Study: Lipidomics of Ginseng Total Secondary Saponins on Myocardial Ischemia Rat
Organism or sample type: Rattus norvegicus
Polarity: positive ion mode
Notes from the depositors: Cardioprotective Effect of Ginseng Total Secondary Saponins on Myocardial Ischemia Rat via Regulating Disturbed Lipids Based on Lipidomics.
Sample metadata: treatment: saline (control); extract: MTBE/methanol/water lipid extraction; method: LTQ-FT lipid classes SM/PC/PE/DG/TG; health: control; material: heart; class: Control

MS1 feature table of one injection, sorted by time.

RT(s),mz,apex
91,489.242,7.4e3
91,515.239,2.3e3
205,837.653,2.6e3
230,823.302,4.4e3
238,809.622,1.5e3
255,809.621,1.7e3
279,816.584,1.4e3
313,679.489,6.4e2
324,816.585,2.1e3
330,793.598,1.9e3
350,752.249,3.2e3
351,400.306,4.8e3
356,412.306,2.9e3
360,696.537,3.8e3
386,414.321,3.6e3
396,707.253,4.3e3
402,703.500,2.9e3
407,468.308,6.6e3
408,707.253,3.5e3
409,816.584,3.5e3
409,697.541,2.4e3
410,928.665,3.8e3
410,810.625,3.3e3
412,603.238,1.9e3
414,585.259,7.5e3
414,669.215,3.2e3
414,590.237,2.6e3
416,603.252,4.6e3
418,625.232,2.3e3
418,603.316,1.8e3
421,905.680,3.4e3
424,519.328,6.8e3
426,816.585,4.0e3
429,476.277,7.3e3
430,927.661,7.2e3
435,665.266,6.7e3
436,592.264,7.3e3
436,478.353,7.2e3
439,793.599,6.3e3
476,702.497,5.3e3
